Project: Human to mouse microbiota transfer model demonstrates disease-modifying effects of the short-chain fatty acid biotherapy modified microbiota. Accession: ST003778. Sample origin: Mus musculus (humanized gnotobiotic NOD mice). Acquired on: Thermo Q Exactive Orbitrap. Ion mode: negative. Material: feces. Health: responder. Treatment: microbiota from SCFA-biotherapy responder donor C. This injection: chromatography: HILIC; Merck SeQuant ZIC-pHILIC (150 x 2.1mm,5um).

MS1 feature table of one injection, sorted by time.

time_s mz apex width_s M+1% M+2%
515 133.0582 4.3e5 32 - -
515 282.1458 4.3e5 29 - -
515 489.1980 3.9e5 9 - -
516 221.0125 1.3e6 16 - -
516 243.0432 1.2e6 18 - -
516 317.1142 5.5e5 26 - -
516 184.0249 4.5e5 15 - -
516 262.0387 3.0e5 6 - -
516 164.0716 2.8e5 10 - -
517 257.0667 2.3e6 28 - -
517 371.1579 1.3e6 28 - -
517 299.1250 9.2e5 32 - -
517 155.0713 6.9e5 41 - -
517 262.1202 6.6e5 15 - -
517 129.0556 4.4e5 32 - -
517 281.0997 4.3e5 25 - -
517 139.0512 4.1e5 22 - -
517 306.1458 4.0e5 9 - -
517 414.1403 3.7e5 36 - -
517 112.0403 3.7e5 31 - -
517 278.0880 3.3e5 10 - -
517 356.0947 3.3e5 9 - -
517 339.1196 3.1e5 14 - -
517 224.0565 3.0e5 20 - -
517 378.1656 2.9e5 11 - -
518 267.1237 1.3e6 66 - -
518 617.2624 5.7e5 26 60 -
518 290.0668 5.3e5 16 - -
518 333.1088 3.7e5 16 - -
518 317.1352 3.7e5 8 - -
518 269.0780 3.4e5 33 - -
519 238.0833 9.4e5 24 - -
519 156.0302 7.3e5 18 - -
519 421.1605 4.5e5 63 - -
519 278.1026 4.0e5 44 - -
519 345.1783 4.0e5 64 - -
519 204.0333 3.8e5 31 - -
519 350.1460 3.5e5 21 - -
519 295.6091 2.8e5 6 - -
520 125.0243 2.0e6 26 - -
520 156.0776 8.8e5 14 - -
520 198.0408 6.5e5 36 - -
520 134.0471 5.7e5 18 - -
520 382.1159 3.2e5 38 - -
520 227.0231 3.2e5 16 - -
520 465.1519 3.1e5 16 - -
520 116.0504 3.0e5 13 - -
520 269.1394 2.9e5 18 - -
521 244.1299 2.3e6 41 - -
521 163.0400 1.2e6 15 - -
521 287.0926 1.1e6 15 - -
521 375.1306 4.2e5 34 - -
521 353.1348 4.0e5 19 - -
521 326.0882 3.4e5 23 - -
521 256.0265 2.8e5 6 - -
522 128.0352 1.7e6 21 - -
522 156.0666 1.4e6 26 - -
522 139.0399 1.4e6 20 - -
522 357.1190 6.5e5 44 - -
522 271.1135 5.1e5 23 - -
522 221.0932 5.0e5 27 - -
522 247.0394 4.6e5 14 - -
522 296.1261 3.1e5 15 - -
523 315.0660 1.0e6 19 - -
523 162.0772 7.3e5 15 - -
523 367.1252 3.1e5 7 - -
523 351.1553 2.9e5 24 - -
524 298.0930 1.1e6 17 - -
524 191.0019 1.1e6 13 - -
524 261.0618 5.4e5 46 - -
524 238.0361 3.9e5 13 - -
524 410.1469 3.4e5 28 - -
524 383.1598 2.9e5 9 - -
524 140.0352 2.8e5 15 - -
525 203.1119 3.5e5 15 - -
525 218.0129 2.8e5 15 - -
525 149.0719 1.1e6 15 - -
525 131.0348 5.5e5 21 - -
525 220.1187 4.5e5 15 - -
525 273.1096 4.1e5 20 - -
525 212.1039 3.7e5 21 - -
525 240.0990 3.3e5 41 - -
526 201.0404 2.5e6 57 - -
526 398.1686 8.5e5 22 - -
526 107.0608 4.9e5 40 - -
526 276.1096 4.6e5 18 - -
527 206.0457 2.1e6 15 17 -
527 175.0247 1.7e6 15 - -
527 179.0825 7.7e5 19 - -
527 328.0705 4.4e5 18 - -
527 296.0768 4.2e5 24 - -
527 331.1508 3.7e5 44 - -
527 100.0403 3.3e5 12 - -
527 270.0485 2.8e5 19 - -
528 202.1084 2.7e6 39 - -
528 215.1288 1.2e6 15 - -
528 157.0869 6.0e5 62 - -
528 170.0821 5.2e5 33 - -
528 215.0669 4.9e5 29 - -
528 205.0354 3.7e5 49 - -
